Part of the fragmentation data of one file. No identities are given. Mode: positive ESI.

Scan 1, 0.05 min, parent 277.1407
strong (>30%): 277.1414
medium (5-30%): 235.1698 262.9286 57.0708 248.9410
weak (<5%): 84.9608 212.7597 123.1173 204.0433 156.0691

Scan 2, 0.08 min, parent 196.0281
strong (>30%): 188.0597 170.0490
medium (5-30%): 56.9656 186.0439
weak (<5%): 103.0073

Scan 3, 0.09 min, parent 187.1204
strong (>30%): 175.0016 84.9604 187.1205 176.9807
medium (5-30%): 160.9860 102.9709 56.9656 70.0659 182.1562 120.9812 91.9194 125.0689 126.1064 127.0078
weak (<5%): 56.9115

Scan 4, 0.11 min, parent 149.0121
strong (>30%): 84.9604
medium (5-30%): 121.0288 102.9708 65.0393
weak (<5%): 120.9813 107.0859 105.9633

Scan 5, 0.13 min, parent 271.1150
strong (>30%): 271.1160 197.0789 123.0420 186.2216
medium (5-30%): 84.9603 57.0708 260.9343 133.1154 202.2580 265.1905 91.9197 120.9838 131.9970 57.9317

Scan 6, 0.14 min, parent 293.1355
strong (>30%): 293.1362
medium (5-30%): 123.0420 110.9495 212.8298
weak (<5%): 235.1317 163.0728 161.9390 224.8975 63.9853 52.8943 50.9775 51.0293

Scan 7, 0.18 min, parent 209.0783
strong (>30%): 209.0787
weak (<5%): 149.0598 84.9602 151.0753 153.0913 126.1279 86.0971 95.0861 167.9873 84.9405 57.0708 88.0203

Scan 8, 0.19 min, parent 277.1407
strong (>30%): 277.1414
medium (5-30%): 262.9292 221.1183
weak (<5%): 76.0494 66.0889

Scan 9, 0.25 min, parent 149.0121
strong (>30%): 84.9604
medium (5-30%): 121.0288 102.9709 120.9813
weak (<5%): 65.0394 105.9636 107.0861 121.0401 62.9826

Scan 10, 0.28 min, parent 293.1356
strong (>30%): 293.1363
medium (5-30%): 235.0940
weak (<5%): 230.8819 266.9094 88.0010 124.1666 84.9603

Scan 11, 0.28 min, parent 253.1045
strong (>30%): 253.1048
medium (5-30%): 123.0420 195.0998 84.9605 206.9299 224.9399 243.0538 227.8827 132.8807 209.9148 214.9649 141.0962 120.8690 115.9180

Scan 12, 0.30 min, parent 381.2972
strong (>30%): 381.2980
medium (5-30%): 376.8441 335.6993 228.1932 129.1031 132.9812 89.9663 156.0042

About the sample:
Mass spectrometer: Q Exactive
Preparation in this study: Commercial chemical standards in 96-well plate, positive-mode ESI, Q Exactive Orbitrap LC-MS/MS.
Method: positive ESI, Q Exactive Orbitrap
Run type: standard
Material: N-ACETYLPROLINE
Title: MSMS-Chooser - GNPS00005
Repository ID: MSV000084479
